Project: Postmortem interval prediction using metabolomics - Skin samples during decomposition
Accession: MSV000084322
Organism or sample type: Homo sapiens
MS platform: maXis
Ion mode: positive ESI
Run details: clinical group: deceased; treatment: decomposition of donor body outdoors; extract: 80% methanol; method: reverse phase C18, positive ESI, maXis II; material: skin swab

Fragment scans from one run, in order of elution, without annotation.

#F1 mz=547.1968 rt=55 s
337.1048:100.0|233.0726:19.2|338.1065:17.6|337.0394:12.1|234.0812:11.7|327.1639:5.6|234.0548:5.3|336.8965:4.1|365.1353:3.9|337.9716:3.0
331.0321:2.7|339.1306:2.1|458.9876:2.1

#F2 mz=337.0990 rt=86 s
181.0813:100.0|77.0323:23.7|146.1248:23.7|250.1472:23.7

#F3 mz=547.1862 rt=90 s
337.1079:100.0|338.1066:17.6|233.0866:16.2|233.0555:11.2|338.0719:9.7|339.0978:6.9|456.3156:6.9|332.1624:6.4|365.1254:5.9|337.9574:5.3
323.2315:4.8|497.1709:4.4|456.2729:4.1|367.1371:3.2|118.0974:2.9|289.0334:2.6|348.0182:2.6|277.0907:2.5

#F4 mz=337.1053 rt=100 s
115.1180:100.0|147.8477:100.0|303.7774:100.0

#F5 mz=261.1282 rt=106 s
261.1270:100.0|191.1507:11.4|109.0685:8.1|213.0915:3.9

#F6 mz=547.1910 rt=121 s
337.1027:100.0|338.1029:38.5|233.0222:13.9|235.0912:11.4|385.0933:11.4|394.1481:11.4|233.0712:8.8|309.9052:4.6|320.1292:4.4|338.3267:4.4
474.1432:4.4|474.6862:4.4|337.0083:3.9|341.4093:3.6

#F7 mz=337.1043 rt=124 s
263.0838:100.0|311.3151:97.5|233.2389:70.0|201.8575:45.0|306.8167:45.0|318.7625:45.0|333.7153:27.5

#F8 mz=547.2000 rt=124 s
337.1023:100.0|338.1046:19.0|95.0099:13.0|531.5021:11.2|233.0834:8.5|337.0352:8.2|195.0208:7.7|528.2251:7.0|234.0786:6.5|338.0562:6.2
346.9955:4.5|494.0963:4.2|330.2763:3.0|337.6945:3.0|365.3597:3.0|413.2664:3.0

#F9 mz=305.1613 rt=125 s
305.1583:100.0|138.0335:21.7|140.0353:20.5|267.2068:18.9|140.1716:16.5|155.0330:16.1|163.0394:15.2|107.0714:14.3|289.2358:9.9|94.0254:5.6

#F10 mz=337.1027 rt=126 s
337.0979:100.0|334.3991:12.7|328.9918:7.5

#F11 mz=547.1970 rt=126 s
337.0924:100.0|337.0457:33.3|233.0838:24.7|183.1010:20.2|233.0508:17.6|545.2690:15.2|265.0718:14.3|339.1866:14.3|235.8538:14.0|365.1242:13.1
233.0281:12.8|383.0995:12.8|325.1087:5.7

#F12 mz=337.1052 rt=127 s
337.1003:100.0|183.0561:11.1|173.1117:8.7|173.0611:5.3|205.1132:4.9|335.2342:4.4|331.7027:2.5

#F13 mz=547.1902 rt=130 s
337.1032:100.0|338.1037:56.5|299.1481:11.4|234.0806:10.5|288.1471:10.3|365.1422:9.8|454.9689:9.1|339.0448:8.5|284.9997:7.4|417.3677:7.4
239.2181:4.2|337.8886:4.2|142.8770:4.0|202.9364:4.0|309.8828:4.0|334.2718:4.0|419.6511:4.0|444.5380:4.0

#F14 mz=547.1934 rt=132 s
337.1025:100.0|338.1104:37.8|337.0299:20.0|163.0825:19.3|233.0538:15.0|339.1038:12.5|233.0819:11.0|266.1656:11.0|336.9305:10.8|181.0594:9.9
265.0736:8.0|338.0667:7.8|359.1553:7.5|531.1894:6.5|287.0781:5.4|333.0063:5.4|337.3700:4.9|233.1328:4.7

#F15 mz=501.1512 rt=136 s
501.1464:100.0|261.1183:23.9|317.0500:19.4|260.0611:17.5|349.1143:16.9|271.0895:16.1|263.0977:15.2|471.1877:14.6|237.0331:13.5|318.0773:12.4
301.0630:11.0|485.1422:5.9|301.1098:5.6|403.4917:5.4|99.9040:5.1|117.8619:5.1|125.8805:5.1|189.8287:5.1

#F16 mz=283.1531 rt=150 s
127.0760:100.0|123.0859:81.3|225.1026:73.7|265.1354:71.5|267.2010:70.4|266.2559:58.2|207.0837:42.9|168.1489:41.8|177.1615:40.7|247.2144:40.7
248.2537:36.3|281.1296:30.8|143.0661:24.2|79.9912:19.8|111.8398:19.8|118.0357:19.8|179.8503:19.8|201.1698:15.4

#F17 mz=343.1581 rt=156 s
163.0753:100.0|105.0343:16.3|164.0776:14.3|163.0331:10.4|181.0511:9.1|173.0814:5.1|201.1398:4.9|111.0769:3.7|105.0091:3.6|261.1303:3.2
168.9153:2.9|341.1011:2.9|256.1190:2.8|235.0842:2.7|235.1372:2.6|268.1399:2.6|317.1129:2.6|323.0428:2.4

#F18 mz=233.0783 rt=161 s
233.0744:100.0|143.1053:17.9|143.0697:14.6|125.0855:9.4|190.0301:8.3|125.1048:7.3|210.8921:4.7

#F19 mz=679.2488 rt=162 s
365.1372:100.0|337.1032:50.6|366.1350:19.0|338.1230:9.6|365.0742:8.4|339.0961:7.3|337.0445:5.6|198.1195:4.9|285.0694:4.8|335.1286:4.1
639.1453:3.9|153.0495:3.7|363.1176:3.5|338.0632:3.4|163.0727:3.3|186.0903:3.3|191.0408:3.3|145.1106:3.2

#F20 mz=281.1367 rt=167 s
281.1364:100.0|179.0807:16.3|265.2743:14.6|99.0443:13.5|135.1011:13.5|157.0842:11.1|219.7729:10.5|247.1180:10.5|279.1213:9.4|247.2351:7.2
239.1196:6.8|277.8388:4.1|75.8846:3.9

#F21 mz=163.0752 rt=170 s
163.0754:100.0|105.0305:36.9

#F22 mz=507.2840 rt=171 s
177.1650:100.0|133.0510:72.1|213.1862:54.2|505.1321:35.4|375.2500:34.1|337.1009:33.6|164.0564:33.2|206.1507:31.0|233.0891:29.7|181.0491:29.2
163.0597:27.1|267.1452:24.9|271.1604:24.5|473.1963:24.0|165.0471:23.1|266.0963:23.1|283.1558:22.3|241.0295:21.4

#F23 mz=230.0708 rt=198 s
105.0350:100.0|215.0197:74.7|197.0116:47.8|149.0602:38.4|178.9996:37.5|212.0995:34.8|163.0288:33.6|106.0404:30.7|160.9921:28.4|150.0660:27.4
230.0717:18.8|211.0811:15.3|182.0444:13.4|147.9807:11.8|160.9604:11.3|225.0539:11.1|198.0142:10.1|196.9768:8.5

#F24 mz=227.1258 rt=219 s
227.1248:100.0|209.1512:38.4|211.1011:20.5|209.1263:18.0|121.0711:11.4|135.1213:10.9|119.0811:10.7|121.0281:10.4|145.1027:10.4|163.1137:10.2
185.9851:10.0|180.1394:9.9|109.1021:9.5|85.0629:9.0|167.1431:8.7|149.0601:8.5|210.1506:7.2|211.1291:6.7

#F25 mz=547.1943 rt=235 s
337.1035:100.0|338.1075:33.7|233.0734:14.9|234.0728:6.2|309.1565:5.2|413.1717:5.0|336.1604:4.9|313.0664:3.9|545.2136:3.8|337.9956:3.7
335.1801:3.6|227.1660:3.6|246.1455:3.6|422.2347:3.6|339.1015:3.5|531.2670:3.5|233.1225:3.3|545.2938:3.3

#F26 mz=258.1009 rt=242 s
163.0755:100.0|105.0343:82.7|160.9926:80.1|258.1001:75.5|164.0816:60.4|197.0127:54.8|215.0247:33.7|240.1290:19.2|179.0100:17.8|178.9914:14.9
241.0462:13.7|165.0793:12.9|106.0226:12.7|191.0563:11.8|175.0004:11.3|83.0847:11.0|106.0377:11.0|115.0083:10.5

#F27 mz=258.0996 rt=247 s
164.0780:100.0|240.1323:98.5|163.0746:92.8|258.0974:70.6|160.9882:61.4|215.0222:58.3|178.9973:55.7|191.0572:48.5|197.0084:39.2|239.1255:37.5
117.0907:36.2|105.0320:30.9|253.0357:18.4|256.0502:17.8|106.0380:17.4|171.0280:17.4|197.9320:17.4|197.0941:15.9

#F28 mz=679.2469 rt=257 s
365.1329:100.0|337.1052:38.4|366.1370:19.9|338.1040:15.4|129.0690:6.3|105.0627:4.2|471.1711:4.0|315.0920:3.8|309.1639:3.6|445.2346:3.6
335.1895:3.4|339.0941:3.4|472.2011:3.4|156.0965:3.3|403.2561:3.1|338.0633:3.0|415.1547:3.0|336.9285:2.9

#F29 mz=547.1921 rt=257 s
337.1044:100.0|338.1049:20.0|337.0441:11.8|233.0784:11.3|265.0728:5.7|261.1028:5.5|259.0785:5.4|135.1234:5.0|231.0446:4.8|301.1750:4.6
259.1024:4.3|219.1039:4.2|317.0573:4.0|363.1872:4.0|233.0370:3.9|393.1859:3.8|357.1729:3.7|145.0891:3.6

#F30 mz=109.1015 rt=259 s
109.1021:100.0|98.8964:7.5

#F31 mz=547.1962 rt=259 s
337.1059:100.0|233.0811:26.7|338.1111:25.4|309.2248:6.4|339.1011:5.7|94.0319:4.6|261.1052:4.3|471.2013:4.3|529.2512:4.3|231.1355:4.1
274.0695:3.9|544.3068:3.8|389.0915:3.6|187.1191:3.4|177.0551:3.3|287.1457:3.3|311.1981:3.3|349.2041:3.2

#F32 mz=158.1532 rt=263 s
102.0834:100.0|117.0681:87.3|97.0586:63.6|91.0886:32.7

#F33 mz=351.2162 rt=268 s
351.2115:100.0|163.1119:13.2|205.1974:12.5|335.2629:11.8|151.1054:9.9|155.0694:9.4|349.0873:9.2|99.0649:8.9|311.2251:8.9|213.0972:8.6
274.1469:8.4|316.1943:8.2|349.2455:8.1|175.0023:7.7|196.1246:7.5|234.1897:7.5|314.1413:7.5|332.2406:7.5

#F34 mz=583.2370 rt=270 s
583.2410:100.0|523.1976:26.7|403.1753:22.2|523.2293:20.9|201.1280:12.6|337.1031:11.7|581.3344:11.5|464.2100:10.3|463.1960:8.7|581.2677:7.9
267.1595:7.8|261.1095:7.7|183.1171:7.3|429.7165:7.3|203.1360:7.2|547.2513:7.1|177.0299:7.0|338.0916:7.0

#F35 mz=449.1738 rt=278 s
447.2431:100.0|447.1897:53.0|239.1259:45.1|429.2249:40.7|111.0824:37.3|417.2493:36.8|182.0841:34.3|291.1268:33.8|415.1478:32.4|171.0984:30.9
133.1098:30.4|262.1411:29.9|407.0509:28.4|225.1725:27.4|263.1718:27.0|447.2862:27.0|299.1468:26.5|235.1317:26.0

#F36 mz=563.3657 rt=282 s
353.0957:100.0|353.0677:58.7|337.1026:34.4|561.3503:29.2|354.1084:26.6|441.2060:26.1|354.0871:25.4|353.1318:24.9|525.2623:24.2|561.2408:22.1
529.2949:21.1|227.1259:19.2|247.1062:18.3|285.1972:17.6|278.1874:17.1|218.1085:16.9|387.2076:16.9|125.0940:16.4

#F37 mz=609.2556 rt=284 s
609.2565:100.0|429.1886:18.9|297.1205:16.2|267.1594:15.9|365.1313:15.5|549.2218:15.0|550.2224:14.9|489.1167:14.1|551.2338:13.8|297.1684:12.8
215.0961:12.6|284.1808:11.9|207.1004:11.7|489.1973:11.7|186.0895:11.4|280.1308:11.0|295.1623:11.0|366.1652:10.5

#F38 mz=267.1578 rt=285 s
267.1558:100.0|251.1999:24.4|151.0797:21.4|249.2015:17.6|149.1358:17.3|213.1261:13.7|97.0641:13.5|249.1738:13.2|263.9684:13.2|109.1035:12.2
203.0666:12.2|189.1318:11.5|250.1835:10.7|203.1330:9.7|252.1882:8.9|215.1854:8.4|233.0300:8.4|249.1292:8.4

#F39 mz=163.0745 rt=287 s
163.0719:100.0|105.0354:45.4|105.0116:9.6|138.9534:6.6|90.9852:2.3

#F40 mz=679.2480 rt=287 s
365.1329:100.0|337.1046:70.5|366.1265:24.5|338.1131:16.1|367.1587:5.6|365.0477:4.8|364.2137:4.6|677.3989:4.5|253.1423:4.4|363.2097:4.2
367.1228:4.0|367.2106:3.5|325.1702:3.4|163.0715:3.3|245.1409:3.3|270.1251:3.3|337.1915:3.3|131.0835:3.1

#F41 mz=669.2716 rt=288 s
669.2751:100.0|609.2379:20.1|227.1451:11.4|549.2332:11.2|309.1727:9.9|609.2823:9.3|633.2787:8.8|353.2140:8.6|489.1941:8.6|610.2840:8.6
243.0345:7.3|337.1176:6.7|489.2463:6.7|130.0624:6.3|366.1936:6.1|250.1201:5.8|353.0844:5.8|381.2130:5.8

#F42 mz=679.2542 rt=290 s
365.1316:100.0|337.1031:52.5|338.1118:13.0|366.1346:10.7|365.0793:9.7|335.2217:8.2|366.1064:7.5|335.1978:7.4|367.1419:4.3|367.1253:4.1
270.1189:4.0|269.1477:4.0|677.4665:3.9|173.1004:3.7|339.1144:3.5|483.1567:3.4|121.0684:3.3|676.3894:3.3

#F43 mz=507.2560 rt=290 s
261.1087:100.0|262.1140:13.4|269.1377:10.4|505.2809:4.5|261.0298:4.2|237.0450:2.9|287.0674:2.9|278.1973:2.9|176.1175:2.6|119.0752:2.5
173.0659:2.4|154.0031:2.4|263.1164:2.4|296.1861:2.4|363.2121:2.4|491.2434:2.3|123.0776:2.2|260.9968:2.2

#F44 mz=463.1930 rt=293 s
463.1989:100.0|243.0852:30.1|251.0770:19.1|187.1105:15.9|277.1741:15.5|148.1138:14.4|300.9857:14.1|293.1877:13.2|175.0739:12.8|183.0648:12.3
223.0875:12.3|249.1056:11.7|441.1411:11.7|111.0720:11.2|118.0870:11.2|245.0636:11.2|198.0712:11.0|221.1260:11.0

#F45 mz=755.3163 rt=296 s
755.3102:100.0|695.2803:31.6|635.2714:13.6|575.2451:11.2|696.2754:10.9|455.2110:8.6|253.1555:8.0|576.2431:8.0|195.1187:6.8|313.1791:6.5
636.2446:6.4|445.2126:6.0|575.1953:5.6|515.2222:5.1|636.2932:4.9|695.1178:4.6|635.2244:4.5|314.1841:4.5

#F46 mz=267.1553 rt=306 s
249.1517:100.0|209.1390:38.3|223.0602:37.1|137.1244:36.5|215.0187:35.9|209.1219:33.3|224.7872:33.3|230.1757:29.6|231.0946:28.9|249.1937:22.0
207.1180:21.4|251.1619:21.4|251.1986:20.1|263.0856:17.6|113.1286:13.8|221.0245:12.0

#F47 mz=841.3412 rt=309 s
841.3477:100.0|781.3174:22.5|339.2039:6.9|661.2941:6.8|279.1566:5.8|661.2649:5.4|721.2963:5.3|541.2467:5.3|601.2600:5.2|782.3410:4.9
399.2227:4.7|578.8046:4.5|221.1334:4.3|217.1306:4.2|219.1300:4.2|782.2906:4.2|196.1338:3.9|206.1049:3.9

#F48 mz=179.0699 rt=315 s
179.0728:100.0|161.0958:17.0|121.0307:9.5

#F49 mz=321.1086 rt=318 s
321.1065:100.0|319.3064:29.3|283.2795:25.5|261.1139:21.5|263.0724:21.2|143.0708:18.1|101.0593:17.1|173.0802:16.8|99.0470:15.3|265.0055:14.6
319.2726:14.6|238.8968:14.3|302.2948:14.3|203.0405:13.7|319.1600:13.4|319.2098:12.8|279.0435:11.8|95.0846:10.9

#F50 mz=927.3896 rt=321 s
927.3797:100.0|867.3547:34.5|923.0119:33.5|924.0233:24.2|807.3369:16.8|747.3208:13.7|923.9446:12.6|614.3016:12.5|613.2865:12.1|627.2651:11.4
567.2438:10.0|369.1603:9.8|507.1895:9.3|925.0148:9.3|791.0206:9.1|195.0948:8.8|677.9836:8.8|247.1393:8.6

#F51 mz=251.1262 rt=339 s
251.1261:100.0|95.0891:55.4|173.1363:38.5|217.1857:35.4|215.0126:34.6|209.1247:28.5|216.0121:26.9

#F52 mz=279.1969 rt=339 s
263.2524:100.0|93.0465:90.6|261.1970:88.2|96.0796:87.1|252.2384:80.0|143.1104:74.1|147.1199:64.7|243.2021:63.5|175.1470:61.2|149.0845:60.0
149.1319:57.6|137.1375:53.0|105.0319:50.6|277.1865:45.9|160.1057:43.5|184.0681:38.8|109.1000:36.5|233.2251:36.5

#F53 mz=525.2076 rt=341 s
525.2132:100.0|131.0716:12.9|261.1104:12.1|305.0992:12.0|99.0805:11.9|157.0853:10.0|409.1227:9.8|403.1731:8.6|197.1057:7.8|306.1023:7.3
150.9645:6.5|81.0667:6.3|119.0895:6.3|431.3192:6.3|158.1277:6.1|507.3393:5.8|522.2737:5.7|523.3181:5.7

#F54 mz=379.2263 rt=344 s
175.0166:100.0|379.2244:50.4|305.1524:30.4|249.0766:29.1|193.0237:18.4|305.1278:18.3|324.1599:16.7|323.1443:16.5|377.1983:15.3|193.0037:12.6
361.2882:10.9|363.2204:10.9|306.1371:10.7|85.0567:10.4|261.0984:9.9|151.0647:9.1|137.1035:8.5|361.2080:7.9

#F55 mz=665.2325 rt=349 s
345.1783:100.0|337.1041:53.6|663.3880:41.7|351.1248:33.5|663.4286:29.2|337.0687:27.1|346.1840:20.9|149.0603:19.3|278.0833:18.7|351.2283:18.1
283.1241:15.2|663.3223:15.2|663.2840:14.8|349.1852:13.8|127.1017:13.5|351.1931:13.5|153.0744:13.3|97.0212:13.1

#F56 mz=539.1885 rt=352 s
539.1808:100.0|337.1158:12.7|503.3272:11.4|457.0919:11.3|365.1341:11.0|507.3602:10.6|331.1591:9.6|283.1831:8.8|307.0682:8.2|227.1020:8.1
107.0845:7.6|207.2113:7.6|331.1911:7.2|229.9345:7.1|537.2422:7.1|337.0829:7.0|309.1485:6.8|332.1534:6.8

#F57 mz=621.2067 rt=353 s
337.1005:100.0|619.3972:22.8|307.1726:18.7|307.2271:17.3|338.0809:15.2|337.2225:14.5|237.0419:13.3|411.8213:12.6|307.1375:12.1|174.0961:11.6
247.9256:11.6|407.1827:11.4|339.1063:10.9|290.9164:10.5|362.2108:10.3|601.3240:10.2|501.2835:10.0|333.2073:9.8

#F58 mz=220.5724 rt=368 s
163.0768:100.0|105.0343:46.9|197.0059:16.1|209.0567:14.6|200.9848:13.4|215.0159:10.2|160.9909:8.7|105.0027:8.2|116.9093:4.5|200.7907:4.5
137.9642:3.5

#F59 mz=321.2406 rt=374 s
281.2407:100.0|213.1833:56.4|281.2177:54.9|302.1647:54.9|189.1677:48.9|143.1101:46.6|167.1826:43.6|178.1306:43.6|245.2290:42.8|319.2240:42.8
300.1163:42.1|303.2504:42.1|193.1560:41.3|97.1037:35.3|199.1748:33.8|150.0647:32.3|218.0510:27.8|221.1922:27.1

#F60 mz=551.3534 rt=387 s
551.3560:100.0|371.2247:5.9|133.0775:5.1|338.1059:4.6|549.3435:4.6|271.2588:4.5|353.2147:4.4|549.3098:4.3|215.0844:4.1|210.1186:3.8
221.1330:3.5|440.3260:3.5|441.2554:3.3|89.0604:3.2|466.2669:3.1|99.1069:3.1|183.1987:3.1|247.1949:3.1
